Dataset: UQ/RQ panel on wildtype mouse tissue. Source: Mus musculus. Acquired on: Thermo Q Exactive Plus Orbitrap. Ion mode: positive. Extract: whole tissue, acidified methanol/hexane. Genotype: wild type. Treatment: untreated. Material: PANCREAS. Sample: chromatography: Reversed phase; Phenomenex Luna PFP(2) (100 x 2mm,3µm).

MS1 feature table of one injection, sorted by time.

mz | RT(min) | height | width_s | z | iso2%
814.064 | 9.70 | 2.9e4 | 2 | 1 | -
928.519 | 9.70 | 2.4e4 | 1 | - | -
911.723 | 9.70 | 2.2e4 | 1 | - | -
813.042 | 9.70 | 1.9e4 | 1 | - | -
693.461 | 9.70 | 1.6e4 | 1 | - | -
871.486 | 9.70 | 4.5e4 | 1 | - | -
842.454 | 9.70 | 4.4e4 | 1 | - | -
839.456 | 9.70 | 4.2e4 | 1 | - | -
805.449 | 9.70 | 4.2e4 | 1 | - | -
980.372 | 9.70 | 3.9e4 | 2 | - | -
757.574 | 9.70 | 3.5e4 | 4 | - | -
796.432 | 9.70 | 3.4e4 | 1 | - | -
862.991 | 9.70 | 3.3e4 | 1 | - | -
835.468 | 9.70 | 3.3e4 | 1 | - | -
910.515 | 9.70 | 2.9e4 | 1 | - | -
905.496 | 9.70 | 2.8e4 | 1 | - | -
806.028 | 9.70 | 2.2e4 | 1 | - | -
650.434 | 9.70 | 2.0e4 | 1 | - | -
782.010 | 9.70 | 1.8e4 | 1 | - | -
884.510 | 9.71 | 3.9e4 | 1 | - | -
731.578 | 9.71 | 3.8e4 | 5 | - | -
802.056 | 9.71 | 3.6e4 | 2 | - | -
904.478 | 9.71 | 3.5e4 | 1 | - | -
834.458 | 9.71 | 3.4e4 | 1 | - | -
791.014 | 9.71 | 3.0e4 | 1 | - | -
911.516 | 9.71 | 2.8e4 | 1 | - | -
811.474 | 9.71 | 2.7e4 | 3 | - | -
787.009 | 9.71 | 2.1e4 | 1 | - | -
838.966 | 9.71 | 2.1e4 | 1 | - | -
785.014 | 9.71 | 1.9e4 | 1 | - | -
621.426 | 9.71 | 1.8e4 | 1 | - | -
606.783 | 9.71 | 1.8e4 | 2 | 1 | -
902.534 | 9.71 | 3.1e4 | 1 | - | -
850.977 | 9.71 | 3.1e4 | 1 | - | -
792.022 | 9.71 | 2.8e4 | 3 | - | -
820.580 | 9.71 | 2.7e4 | 1 | - | -
849.970 | 9.71 | 2.7e4 | 1 | - | -
775.533 | 9.71 | 2.6e4 | 1 | - | -
824.617 | 9.71 | 2.5e4 | 2 | - | -
872.004 | 9.71 | 2.5e4 | 1 | - | -
702.191 | 9.71 | 2.4e4 | 2 | - | -
898.948 | 9.71 | 2.3e4 | 2 | - | -
799.036 | 9.71 | 1.8e4 | 2 | - | -
854.975 | 9.71 | 3.8e4 | 1 | - | -
908.534 | 9.71 | 3.1e4 | 2 | - | -
966.422 | 9.71 | 2.3e4 | 1 | - | -
889.005 | 9.71 | 2.1e4 | 1 | - | -
647.684 | 9.71 | 2.0e4 | 1 | - | -
991.434 | 9.71 | 2.0e4 | 1 | - | -
808.044 | 9.71 | 1.9e4 | 1 | - | -
860.004 | 9.71 | 1.7e4 | 1 | - | -
609.158 | 9.71 | 1.6e4 | 1 | - | -
819.453 | 9.71 | 1.5e4 | 1 | - | -
830.471 | 9.71 | 4.1e4 | 3 | - | -
908.518 | 9.71 | 3.7e4 | 2 | - | -
800.476 | 9.71 | 3.6e4 | 2 | - | -
923.476 | 9.71 | 3.3e4 | 1 | - | -
907.460 | 9.71 | 3.0e4 | 1 | - | -
871.005 | 9.71 | 2.6e4 | 1 | - | -
968.413 | 9.71 | 2.6e4 | 2 | - | -
831.432 | 9.71 | 2.5e4 | 1 | - | -
879.000 | 9.71 | 2.5e4 | 1 | - | -
932.969 | 9.71 | 2.3e4 | 1 | - | -
610.738 | 9.71 | 2.3e4 | 2 | - | -
835.984 | 9.71 | 2.1e4 | 2 | - | -
620.665 | 9.71 | 1.8e4 | 1 | 2 | -
602.524 | 9.71 | 1.5e4 | 1 | - | -
758.465 | 9.72 | 4.0e4 | 1 | - | -
954.393 | 9.72 | 3.7e4 | 2 | - | -
819.596 | 9.72 | 2.4e4 | 4 | - | -
987.424 | 9.72 | 2.4e4 | 1 | - | -
795.023 | 9.72 | 2.3e4 | 1 | - | -
861.989 | 9.72 | 2.3e4 | 2 | - | -
794.435 | 9.72 | 2.2e4 | 3 | - | -
984.423 | 9.72 | 2.0e4 | 2 | - | -
822.971 | 9.72 | 1.9e4 | 1 | - | -
775.025 | 9.72 | 1.8e4 | 2 | - | -
658.696 | 9.72 | 1.6e4 | 1 | - | -
632.780 | 9.72 | 3.9e4 | 1 | - | -
809.468 | 9.72 | 3.7e4 | 3 | - | -
902.516 | 9.72 | 3.4e4 | 2 | - | -
977.411 | 9.72 | 3.2e4 | 1 | - | -
924.480 | 9.72 | 3.1e4 | 1 | - | -
628.531 | 9.72 | 3.0e4 | 1 | - | -
648.684 | 9.72 | 2.9e4 | 2 | - | -
797.446 | 9.72 | 2.8e4 | 4 | - | -
808.469 | 9.72 | 2.7e4 | 1 | - | -
799.558 | 9.72 | 2.7e4 | 2 | - | -
894.019 | 9.72 | 2.7e4 | 1 | - | -
956.407 | 9.72 | 2.4e4 | 1 | - | -
930.503 | 9.72 | 2.3e4 | 1 | - | -
992.406 | 9.72 | 2.0e4 | 2 | - | -
707.366 | 9.72 | 1.9e4 | 2 | - | -
995.396 | 9.72 | 1.8e4 | 1 | - | -
798.592 | 9.72 | 4.4e4 | 2 | - | -
782.446 | 9.72 | 4.1e4 | 2 | - | -
632.770 | 9.72 | 3.8e4 | 2 | 1 | -
631.779 | 9.72 | 3.5e4 | 2 | - | -
732.417 | 9.72 | 3.4e4 | 3 | 1 | -
931.488 | 9.72 | 3.2e4 | 1 | - | -
